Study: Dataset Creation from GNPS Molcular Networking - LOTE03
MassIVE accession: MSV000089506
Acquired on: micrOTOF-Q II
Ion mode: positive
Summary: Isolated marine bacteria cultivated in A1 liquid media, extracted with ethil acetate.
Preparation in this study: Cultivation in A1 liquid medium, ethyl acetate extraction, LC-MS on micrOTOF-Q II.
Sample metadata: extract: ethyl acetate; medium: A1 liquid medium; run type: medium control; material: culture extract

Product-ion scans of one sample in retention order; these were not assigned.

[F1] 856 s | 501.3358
501.3394 999, 498.3214 539, 499.2885 438, 377.2590 402, 95.0839 303, 333.2208 263, 397.2690 226, 310.1220 200, 93.0671 190, 372.2029 185

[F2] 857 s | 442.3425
425.3224 999, 117.0908 674, 325.0943 513, 440.2726 248, 426.3029 212, 397.3364 203, 309.2291 175, 424.3080 156, 367.2912 146, 423.2733 125

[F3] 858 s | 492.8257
436.2353 999, 464.2287 924, 437.2390 759, 121.0545 691, 377.2331 676, 473.1532 624, 334.1741 601, 460.2514 579, 435.2287 563, 459.3130 548

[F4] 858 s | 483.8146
412.2890 999, 430.2987 470, 413.2921 252, 337.2531 201, 431.3042 145, 448.3091 109, 466.3261 64, 414.2934 61, 482.2791 48, 338.2622 42

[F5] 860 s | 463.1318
399.0790 999, 431.1053 237, 412.2898 192, 400.0798 183, 401.0775 72, 268.0534 68, 267.0459 66, 337.2508 65, 328.0749 60, 266.0388 57

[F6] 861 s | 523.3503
467.2361 999, 289.2007 779, 333.2243 749, 353.2075 563, 521.3125 479, 299.2022 466, 377.2634 421, 294.1193 406, 371.2282 397, 503.3113 382

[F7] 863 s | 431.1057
429.3031 999, 411.2929 372, 412.2924 181, 313.2093 65, 393.2822 61, 394.2841 48

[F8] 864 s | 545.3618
543.2993 999, 372.2813 862, 354.2859 698, 93.0672 592, 289.1987 508, 414.2478 407, 99.0398 382, 321.1908 371, 491.2189 368, 459.2701 361

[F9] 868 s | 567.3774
289.2141 999, 95.0798 829, 377.2612 628, 353.2063 615, 430.2919 593, 117.0933 545, 355.2155 445, 360.1740 428, 565.2885 414, 309.1779 401

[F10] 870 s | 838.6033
431.2927 999, 430.2938 736, 432.3098 634, 433.2282 424, 838.5962 180, 432.1759 135, 317.2199 127, 409.3002 104, 434.1700 103, 354.2690 100

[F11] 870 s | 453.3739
434.2145 999, 354.2824 799, 365.2862 733, 383.3028 603, 372.2964 451, 337.2496 310, 401.3040 301, 355.2787 294, 435.2088 257, 347.2658 231

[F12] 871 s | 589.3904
353.2096 999, 289.2020 723, 587.3655 596, 465.3187 588, 397.2438 547, 371.2362 506, 327.1905 489, 421.2635 465, 277.2064 452, 333.2539 440
